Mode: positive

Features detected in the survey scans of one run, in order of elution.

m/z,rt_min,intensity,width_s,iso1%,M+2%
559.500,17.25,2.3e1,7,-,-
706.723,17.25,1.9e1,4,-,-
716.714,17.25,1.8e1,6,-,-
259.151,17.25,1.4e1,11,-,-
658.629,17.26,3.7e1,9,-,-
698.650,17.26,2.4e1,3,-,-
569.584,17.26,2.4e1,7,-,-
507.472,17.26,1.8e1,4,-,-
481.457,17.26,1.1e1,3,-,-
699.639,17.26,1.0e1,6,-,-
635.641,17.27,3.4e1,10,-,-
171.159,17.27,1.4e1,7,-,-
532.386,17.27,6.1e0,4,-,-
652.660,17.28,4.1e1,4,-,-
672.643,17.28,2.9e1,7,-,-
751.531,17.28,1.3e1,4,-,-
157.086,17.28,1.0e1,4,-,-
583.483,17.28,9.5e0,5,-,-
570.616,17.28,2.6e1,5,-,-
484.493,17.28,2.0e1,9,-,-
105.957,17.28,1.9e1,7,-,-
545.477,17.28,1.5e1,2,-,-
408.371,17.28,8.1e0,5,-,-
394.356,17.28,6.1e0,6,-,-
610.617,17.29,4.4e1,8,-,-
577.542,17.29,2.5e1,6,-,-
217.105,17.29,2.3e1,3,-,-
129.992,17.29,2.3e1,5,-,-
355.290,17.29,2.1e1,6,-,-
124.090,17.29,1.6e1,11,-,-
400.323,17.29,9.1e0,5,-,-
486.510,17.29,8.1e0,3,-,-
624.642,17.30,3.8e1,4,-,-
637.655,17.30,3.0e1,4,-,-
535.502,17.30,2.7e1,9,-,-
700.675,17.30,2.4e1,3,-,-
525.515,17.30,2.4e1,4,-,-
147.938,17.30,1.2e1,5,-,-
649.637,17.31,3.5e1,7,-,-
595.594,17.31,3.5e1,8,-,-
616.568,17.31,3.4e1,7,-,-
560.520,17.31,3.3e1,4,-,-
642.602,17.31,3.0e1,6,-,-
537.523,17.31,2.8e1,4,-,-
482.462,17.31,2.5e1,3,-,-
623.624,17.32,3.2e1,5,-,-
661.647,17.32,2.9e1,7,-,-
532.470,17.32,2.0e1,3,-,-
671.613,17.32,1.7e1,6,-,-
667.675,17.32,1.5e1,6,-,-
717.701,17.32,1.3e1,2,-,-
495.471,17.32,1.2e1,10,-,-
538.535,17.33,4.7e1,5,-,-
565.551,17.33,3.3e1,8,-,-
673.639,17.33,3.0e1,5,-,-
217.113,17.33,2.6e1,4,-,-
657.613,17.33,2.3e1,9,-,-
539.531,17.33,2.1e1,4,-,-
456.451,17.33,6.1e0,5,-,-
609.628,17.34,3.4e1,7,-,-
589.561,17.34,2.3e1,5,-,-
484.487,17.34,1.6e1,4,-,-
602.567,17.34,3.9e1,5,-,-
570.469,17.34,2.7e1,4,-,-
105.961,17.34,1.4e1,9,-,-
567.571,17.35,3.0e1,7,-,-
652.687,17.35,2.9e1,4,-,-
597.622,17.35,2.5e1,3,-,-
523.501,17.35,2.3e1,4,-,-
664.673,17.36,4.3e1,20,-,-
623.636,17.36,3.5e1,7,-,-
583.598,17.36,3.3e1,8,-,-
522.498,17.36,3.1e1,6,-,-
645.607,17.36,2.1e1,5,-,-
697.628,17.36,1.1e1,6,-,-
362.935,17.36,9.1e0,4,-,-
182.196,17.37,4.3e1,15,-,-
526.527,17.37,3.7e1,9,-,-
659.636,17.37,2.5e1,5,-,-
656.602,17.37,2.4e1,7,-,-
514.530,17.37,1.6e1,5,-,-
197.991,17.37,6.1e0,6,-,-
443.333,17.38,3.0e1,4,-,-
512.518,17.38,2.7e1,5,-,-
598.635,17.38,2.6e1,3,-,-
718.708,17.38,2.4e1,4,-,-
561.516,17.38,2.4e1,12,-,-
691.697,17.38,1.8e1,5,-,-
705.682,17.38,1.8e1,4,-,-
304.981,17.38,1.5e1,2,-,-
558.525,17.38,1.3e1,5,-,-
676.682,17.39,3.8e1,12,-,-
547.505,17.39,1.9e1,6,-,-
663.467,17.39,1.3e1,4,-,-
579.574,17.39,3.5e1,9,-,-
487.356,17.39,2.8e1,5,-,-
590.573,17.40,4.8e1,3,-,-
536.527,17.40,4.8e1,21,-,-
546.499,17.40,2.7e1,10,-,-
548.529,17.41,4.2e1,6,-,-
658.617,17.41,4.1e1,10,-,-
505.457,17.41,1.8e1,4,-,-
481.453,17.41,1.2e1,5,-,-
524.522,17.42,3.8e1,4,-,-
536.518,17.42,3.7e1,6,-,-
574.535,17.42,3.3e1,12,-,-
603.567,17.42,2.4e1,3,-,-
560.526,17.42,2.3e1,5,-,-
506.475,17.42,2.2e1,12,-,-
339.358,17.42,1.9e1,4,-,-
698.680,17.42,1.8e1,4,-,-
715.200,17.42,1.1e1,3,-,-
510.500,17.43,3.0e1,7,-,-
704.683,17.43,2.8e1,4,65,-
643.614,17.43,1.5e1,4,-,-
393.312,17.43,1.0e1,4,-,-
185.121,17.43,7.1e0,6,-,-
569.572,17.44,2.0e1,5,-,-
544.495,17.44,1.2e1,5,-,-
652.675,17.45,3.9e1,4,-,-
602.557,17.45,3.6e1,5,-,-
631.598,17.45,2.7e1,4,-,-
158.965,17.45,2.4e1,3,-,-
315.189,17.45,1.6e1,5,-,-
750.699,17.45,1.1e1,7,-,-
554.563,17.45,4.8e1,15,-,-
273.171,17.45,4.4e1,13,-,-
548.514,17.45,3.6e1,4,-,-
265.969,17.45,3.5e1,8,-,-
609.620,17.45,3.1e1,5,-,-
522.505,17.45,2.9e1,8,-,-
629.581,17.45,2.3e1,7,-,-
671.610,17.45,1.9e1,5,-,-
732.728,17.45,1.7e1,11,-,-
550.530,17.46,4.8e1,5,-,-
563.528,17.46,2.9e1,6,-,-
556.574,17.46,2.5e1,4,-,-
704.709,17.46,2.3e1,5,-,-
727.674,17.46,1.1e1,7,-,-
147.938,17.46,9.1e0,7,-,-
630.600,17.47,4.3e1,15,-,-
665.680,17.47,2.4e1,4,-,-
518.474,17.47,2.0e1,4,-,-
626.549,17.47,1.4e1,5,-,-
729.720,17.47,7.1e0,4,-,-
535.506,17.48,2.3e1,6,-,-
706.609,17.48,9.1e0,6,-,-
678.687,17.49,3.1e1,3,-,-
651.667,17.49,2.7e1,4,-,-
613.546,17.49,1.5e1,5,-,-
641.593,17.49,1.5e1,3,-,-
644.605,17.50,4.4e1,7,-,-
510.510,17.50,2.9e1,8,-,-
689.687,17.50,2.1e1,4,-,-
339.357,17.50,1.7e1,2,-,-
685.668,17.50,1.6e1,6,-,-
438.418,17.50,9.0e0,4,-,-
668.736,17.50,7.1e0,4,-,-
649.647,17.50,3.4e1,5,-,-
391.288,17.50,1.5e1,8,-,-
479.442,17.50,1.1e1,6,-,-
762.780,17.50,1.0e1,3,-,-
105.956,17.50,1.0e1,5,-,-
486.515,17.50,1.0e1,5,-,-
713.685,17.50,9.1e0,5,-,-
250.182,17.50,8.4e0,5,-,-
441.316,17.50,8.1e0,3,-,-
576.557,17.51,4.4e1,9,-,-
609.606,17.51,4.1e1,10,-,-
534.509,17.51,2.9e1,8,-,-
585.503,17.51,1.6e1,3,-,-
555.568,17.51,1.6e1,5,-,-
527.542,17.51,1.5e1,6,-,-
596.622,17.52,4.7e1,6,-,-
664.682,17.52,3.6e1,6,-,-
686.671,17.52,3.4e1,6,-,-
679.690,17.52,2.5e1,5,-,-
721.718,17.52,1.2e1,5,-,-
702.524,17.52,8.7e0,6,-,-
103.131,17.52,5.1e0,6,-,-
562.535,17.53,3.7e1,6,-,-
690.687,17.53,3.3e1,6,-,-
688.662,17.53,2.8e1,7,-,-
494.471,17.53,2.4e1,6,-,-
443.339,17.53,1.9e1,8,-,-
454.439,17.53,9.1e0,6,-,-
650.649,17.54,4.8e1,13,-,-
642.584,17.54,2.9e1,5,-,-
581.588,17.54,2.9e1,5,-,-
647.633,17.54,2.4e1,4,-,-
570.471,17.54,1.6e1,5,-,-
742.706,17.54,1.5e1,5,-,-
509.493,17.54,1.4e1,5,-,-
724.664,17.54,1.1e1,7,-,-
616.576,17.55,4.3e1,9,-,-
588.555,17.55,3.5e1,7,-,-
560.518,17.55,3.2e1,6,-,-
567.560,17.55,2.8e1,6,-,-
631.604,17.55,2.7e1,6,-,-
551.518,17.55,2.7e1,4,-,-
